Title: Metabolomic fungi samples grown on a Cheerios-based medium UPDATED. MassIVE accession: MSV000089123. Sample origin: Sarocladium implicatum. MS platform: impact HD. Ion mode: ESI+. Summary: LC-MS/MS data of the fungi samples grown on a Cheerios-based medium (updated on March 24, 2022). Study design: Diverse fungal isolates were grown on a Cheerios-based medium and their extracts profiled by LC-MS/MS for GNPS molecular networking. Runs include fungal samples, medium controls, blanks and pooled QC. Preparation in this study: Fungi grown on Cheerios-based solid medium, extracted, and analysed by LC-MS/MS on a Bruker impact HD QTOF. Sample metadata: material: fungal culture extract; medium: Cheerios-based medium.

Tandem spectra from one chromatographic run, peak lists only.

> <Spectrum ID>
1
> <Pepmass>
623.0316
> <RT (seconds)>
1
[623.032,1000]
[558.016,319]
[541.009,97]
[540.005,961]
[477.987,303]
[475.993,177]
[457.988,44]
[455.988,102]
[415.971,132]
[413.977,124]
[395.969,48]
[393.967,155]
[353.952,50]
[351.961,60]
[331.950,79]
[290.927,50]
[289.944,50]
END

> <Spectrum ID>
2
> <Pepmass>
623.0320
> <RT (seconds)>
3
[623.034,1000]
[558.016,263]
[541.009,91]
[540.006,803]
[477.990,338]
[475.994,190]
[457.985,63]
[455.988,156]
[415.972,101]
[413.977,114]
[395.964,45]
[393.970,181]
[373.964,40]
[351.960,83]
[333.947,41]
[331.953,143]
[289.940,44]
[269.940,38]
END

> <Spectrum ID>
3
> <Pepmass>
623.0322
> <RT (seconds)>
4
[623.033,1000]
[558.018,282]
[541.011,93]
[540.005,808]
[477.990,276]
[475.993,132]
[457.988,55]
[455.988,155]
[415.973,128]
[413.974,80]
[393.969,194]
[373.968,43]
[353.955,50]
[351.960,54]
[331.955,90]
[291.939,52]
[289.943,61]
END

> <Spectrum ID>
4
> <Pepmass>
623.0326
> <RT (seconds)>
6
[623.032,1000]
[558.015,266]
[541.008,120]
[540.005,781]
[477.988,283]
[475.993,193]
[457.984,64]
[455.987,148]
[415.970,113]
[413.977,99]
[393.970,159]
[353.955,36]
[351.961,68]
[331.953,76]
[329.958,44]
[289.944,46]
[125.989,36]
END

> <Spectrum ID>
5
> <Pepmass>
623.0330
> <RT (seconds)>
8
[623.033,1000]
[558.016,308]
[541.010,91]
[540.005,866]
[477.988,358]
[475.993,191]
[457.984,61]
[455.987,155]
[415.972,151]
[413.978,94]
[393.971,160]
[373.962,39]
[351.961,119]
[331.952,98]
[291.939,45]
[290.927,44]
[289.943,65]
END

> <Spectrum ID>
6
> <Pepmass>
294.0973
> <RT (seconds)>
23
[294.098,654]
[275.123,69]
[237.109,155]
[235.131,104]
[210.077,242]
[181.087,63]
[153.054,233]
[142.053,64]
[141.054,682]
[139.039,240]
[129.016,216]
[125.059,275]
[125.042,151]
[124.038,1000]
[123.079,181]
[123.053,91]
[121.099,52]
[113.059,100]
[101.021,146]
[97.063,205]
[85.065,53]
[68.998,174]
END

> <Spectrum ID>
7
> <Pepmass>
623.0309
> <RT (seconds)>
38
[623.032,1000]
[558.017,292]
[541.007,107]
[540.006,835]
[478.992,45]
[477.988,357]
[475.994,204]
[457.983,53]
[455.985,173]
[415.970,85]
[413.976,140]
[393.970,177]
[373.965,47]
[353.957,45]
[351.959,57]
[331.953,89]
[289.942,45]
[269.936,41]
END

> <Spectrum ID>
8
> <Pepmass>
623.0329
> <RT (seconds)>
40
[623.032,1000]
[558.017,274]
[541.010,79]
[540.005,899]
[477.988,270]
[475.994,198]
[457.980,68]
[455.987,147]
[415.972,128]
[413.978,120]
[395.963,35]
[393.969,170]
[391.977,35]
[373.966,42]
[353.953,48]
[352.950,37]
[351.961,57]
[333.951,58]
[331.954,104]
[290.926,34]
[289.941,42]
[269.937,34]
END

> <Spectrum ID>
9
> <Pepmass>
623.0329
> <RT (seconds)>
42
[623.032,1000]
[559.022,42]
[558.016,249]
[541.009,100]
[540.006,876]
[477.990,308]
[475.992,159]
[455.990,148]
[415.973,98]
[413.978,130]
[393.971,182]
[373.965,41]
[351.961,74]
[331.955,88]
[290.927,44]
END

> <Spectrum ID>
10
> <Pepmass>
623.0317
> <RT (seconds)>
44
[623.032,1000]
[558.017,250]
[541.008,124]
[540.005,862]
[477.990,343]
[475.993,163]
[457.985,45]
[455.989,149]
[415.969,121]
[413.976,106]
[393.969,195]
[353.956,39]
[351.961,60]
[331.954,121]
[289.943,70]
[269.938,42]
END

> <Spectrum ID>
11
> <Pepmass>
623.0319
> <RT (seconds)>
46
[623.032,1000]
[558.014,242]
[541.009,97]
[540.006,785]
[477.989,291]
[475.992,155]
[457.985,47]
[455.987,187]
[415.972,156]
[413.979,103]
[393.971,165]
[351.965,74]
[331.955,77]
[311.948,49]
END

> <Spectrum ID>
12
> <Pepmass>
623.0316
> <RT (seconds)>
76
[623.032,1000]
[558.016,337]
[541.008,111]
[540.006,936]
[478.986,46]
[477.990,382]
[475.992,221]
[457.986,52]
[455.984,152]
[415.973,147]
[413.978,130]
[393.970,191]
[373.962,45]
[353.956,51]
[351.960,96]
[331.954,97]
[289.942,70]
[287.945,57]
[247.932,42]
END

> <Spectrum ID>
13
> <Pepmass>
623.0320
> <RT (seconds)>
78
[623.033,1000]
[558.015,310]
[541.007,121]
[540.006,792]
[477.989,316]
[475.993,135]
[457.986,52]
[455.987,140]
[415.974,107]
[413.975,92]
[393.971,159]
[351.960,64]
[331.952,87]
[289.944,45]
[287.949,38]
[269.934,40]
END

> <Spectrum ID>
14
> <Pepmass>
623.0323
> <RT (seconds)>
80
[623.032,1000]
[558.017,265]
[541.011,94]
[540.006,842]
[477.990,303]
[475.993,172]
[457.983,44]
[455.987,131]
[415.971,133]
[413.977,106]
[393.969,152]
[373.964,35]
[353.956,42]
[351.963,77]
[331.956,63]
[309.949,37]
[289.944,47]
[274.930,37]
END

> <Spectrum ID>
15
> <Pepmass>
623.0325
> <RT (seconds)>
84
[623.031,1000]
[558.014,285]
[541.008,102]
[540.007,883]
[478.996,45]
[477.987,375]
[475.993,171]
[457.980,60]
[455.987,140]
[415.970,145]
[413.976,114]
[393.970,170]
[351.961,64]
[331.951,98]
[289.941,43]
[125.990,41]
END

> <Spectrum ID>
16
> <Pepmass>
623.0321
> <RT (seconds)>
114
[623.032,1000]
[559.021,44]
[558.016,309]
[541.006,90]
[540.007,817]
[478.976,39]
[477.990,284]
[475.992,228]
[457.985,53]
[455.987,121]
[415.972,102]
[413.976,111]
[395.957,35]
[393.969,130]
[353.952,36]
[351.960,64]
[331.952,79]
[290.927,57]
[289.942,66]
END

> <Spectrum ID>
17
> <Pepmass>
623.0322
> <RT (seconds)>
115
[623.032,1000]
[559.022,51]
[558.017,410]
[541.007,119]
[540.006,963]
[478.987,53]
[477.988,343]
[475.994,173]
[457.985,72]
[455.987,185]
[415.972,140]
[413.977,150]
[393.971,217]
[353.956,46]
[351.960,96]
[331.953,100]
[289.944,50]
END

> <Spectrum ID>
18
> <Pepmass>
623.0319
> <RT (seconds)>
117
[623.032,1000]
[602.021,41]
[559.018,38]
[558.016,276]
[541.006,82]
[540.005,831]
[477.988,288]
[475.994,187]
[455.986,129]
[415.971,82]
[413.977,96]
[393.968,146]
[391.979,39]
[353.955,41]
[351.962,56]
[331.952,99]
[291.941,55]
[290.927,39]
[289.944,53]
[287.947,37]
[269.936,41]
END

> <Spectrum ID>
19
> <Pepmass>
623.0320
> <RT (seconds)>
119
[623.031,1000]
[559.020,53]
[558.015,297]
[541.009,107]
[540.005,897]
[477.989,362]
[475.994,194]
[457.983,43]
[455.988,131]
[415.971,146]
[413.977,104]
[395.964,41]
[393.972,165]
[373.962,37]
[351.963,68]
[333.950,42]
[331.954,126]
[329.958,45]
[291.938,42]
[290.929,38]
[289.943,58]
[245.937,48]
END

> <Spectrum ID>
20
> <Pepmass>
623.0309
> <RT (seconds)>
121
[623.033,1000]
[559.016,43]
[558.016,316]
[541.011,98]
[540.005,847]
[478.993,41]
[477.989,323]
[475.995,163]
[457.982,42]
[455.987,147]
[415.971,122]
[413.977,147]
[395.960,41]
[393.972,183]
[373.958,46]
[371.969,43]
[351.961,64]
[331.952,91]
[290.928,46]
[289.942,60]
END

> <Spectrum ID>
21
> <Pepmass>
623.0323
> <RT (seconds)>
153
[623.033,1000]
[558.017,316]
[541.008,92]
[540.005,890]
[478.983,39]
[477.991,304]
[475.993,180]
[455.986,122]
[415.975,93]
[413.978,111]
[395.968,38]
[393.971,123]
[353.957,38]
[351.960,60]
[331.954,58]
[269.937,38]
END

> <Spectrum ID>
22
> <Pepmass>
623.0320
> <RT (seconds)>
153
[623.033,1000]
[558.017,321]
[541.008,96]
[540.007,934]
[477.990,323]
[475.994,161]
[457.985,43]
[455.988,130]
[415.973,99]
[413.977,108]
[393.972,199]
[353.954,53]
[351.961,71]
[331.953,83]
[289.946,41]
[287.949,47]
END

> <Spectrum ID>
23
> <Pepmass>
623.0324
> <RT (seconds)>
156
[623.032,1000]
[558.016,259]
[541.009,73]
[540.007,834]
[478.987,41]
[477.986,320]
[475.993,176]
[457.987,40]
[455.985,137]
[415.972,112]
[413.979,110]
[395.970,36]
[393.970,152]
[331.954,51]
[289.943,48]
[287.949,36]
END

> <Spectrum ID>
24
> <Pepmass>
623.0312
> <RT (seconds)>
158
[623.031,1000]
[558.018,268]
[541.008,99]
[540.006,780]
[477.988,255]
[475.996,130]
[457.985,39]
[455.988,109]
[415.971,91]
[413.976,111]
[393.969,161]
[351.961,54]
[349.962,34]
[331.952,114]
[329.957,36]
[311.945,40]
END

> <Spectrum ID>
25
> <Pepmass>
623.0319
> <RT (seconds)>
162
[623.032,1000]
[558.013,221]
[541.011,49]
[540.005,811]
[477.990,344]
[475.991,153]
[457.981,47]
[455.985,138]
[415.973,107]
[413.976,103]
[393.970,132]
[351.961,63]
[331.952,65]
[329.956,42]
[291.940,41]
END

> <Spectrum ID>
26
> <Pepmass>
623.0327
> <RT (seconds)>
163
[623.032,1000]
[559.018,60]
[558.015,321]
[541.007,101]
[540.006,845]
[477.990,303]
[475.994,166]
[457.986,49]
[455.987,124]
[415.971,130]
[413.975,130]
[393.968,233]
[351.961,61]
[331.954,96]
[291.940,46]
[289.943,54]
END

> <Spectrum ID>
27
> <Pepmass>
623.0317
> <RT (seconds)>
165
[623.032,1000]
[558.019,315]
[541.007,135]
[540.006,926]
[477.990,336]
[475.991,254]
[457.982,95]
[455.987,185]
[415.972,124]
[413.978,165]
[393.969,188]
[353.957,46]
[351.961,69]
[331.954,90]
[289.948,53]
[269.935,49]
END

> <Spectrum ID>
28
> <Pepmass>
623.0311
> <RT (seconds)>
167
[623.032,1000]
[559.024,37]
[558.019,232]
[541.007,108]
[540.006,775]
[478.991,36]
[477.989,299]
[475.993,191]
[457.980,53]
[455.988,141]
[415.969,92]
[413.977,117]
[393.972,147]
[373.966,54]
[351.961,40]
[337.107,51]
[331.957,74]
[289.943,55]
[269.936,36]
END

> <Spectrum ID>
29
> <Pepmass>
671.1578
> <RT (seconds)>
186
[655.124,75]
[384.203,69]
[383.201,111]
[357.153,54]
[355.164,72]
[353.156,262]
[351.179,189]
[351.139,398]
[349.204,60]
[349.137,55]
[348.076,137]
[347.074,1000]
[345.085,61]
[344.082,161]
[343.078,333]
[341.158,71]
[335.154,57]
[329.158,65]
[325.163,62]
[293.125,77]
[209.079,114]
[181.081,53]
END

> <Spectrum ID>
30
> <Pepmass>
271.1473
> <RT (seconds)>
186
[271.144,224]
[216.085,34]
[215.079,227]
[214.074,1000]
[199.049,76]
[159.067,57]
END
